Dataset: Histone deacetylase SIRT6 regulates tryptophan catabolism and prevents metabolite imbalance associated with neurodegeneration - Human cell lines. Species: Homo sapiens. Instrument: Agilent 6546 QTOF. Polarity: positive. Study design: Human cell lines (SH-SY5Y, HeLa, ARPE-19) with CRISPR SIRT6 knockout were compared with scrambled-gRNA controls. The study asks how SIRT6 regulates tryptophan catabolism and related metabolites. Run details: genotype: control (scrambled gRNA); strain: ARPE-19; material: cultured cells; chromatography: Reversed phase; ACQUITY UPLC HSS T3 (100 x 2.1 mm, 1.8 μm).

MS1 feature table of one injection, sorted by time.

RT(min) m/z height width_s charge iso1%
17.52 818.778 1.8e4 8 - -
17.52 886.766 1.7e4 6 - -
17.52 626.843 1.7e4 8 - -
17.52 954.751 1.7e4 6 - -
17.52 694.830 1.6e4 6 - -
17.54 106.950 9.7e4 10 - -
17.54 242.925 7.8e4 10 - -
17.54 174.938 3.4e4 9 - -
17.54 310.912 2.5e4 10 - -
17.54 446.886 2.4e4 10 - -
17.54 514.874 2.1e4 10 - -
17.54 582.861 1.8e4 8 - -
17.54 650.848 1.6e4 8 - -
17.56 284.331 7.5e4 5 - -
17.56 79.989 7.0e4 26 - -
17.56 232.896 3.6e4 16 - -
17.56 165.113 3.0e4 5 - -
17.56 378.900 2.8e4 10 - -
17.56 162.907 2.3e4 11 - -
17.56 368.871 1.8e4 11 - -
17.56 436.858 1.6e4 11 - -
17.58 177.134 1.0e5 10 1 8
17.58 257.147 9.0e4 13 1 10
17.58 312.362 8.2e4 5 1 24
17.58 176.139 5.2e4 11 1 19
17.58 141.113 5.2e4 8 - -
17.58 909.544 5.1e4 18 - -
17.58 131.037 4.4e4 6 - -
17.58 298.346 3.6e4 6 - -
17.58 157.108 2.9e4 4 - -
17.58 194.153 2.9e4 5 - -
17.58 174.017 2.8e4 8 - -
17.58 931.526 2.6e4 16 1 59
17.58 829.481 2.6e4 16 1 46
17.58 258.278 2.2e4 6 - -
17.58 133.034 1.7e4 6 - -
17.60 59.060 9.6e4 15 - -
17.60 408.367 8.0e4 11 1 25
17.60 496.419 7.0e4 13 1 32
17.60 452.394 6.8e4 11 1 30
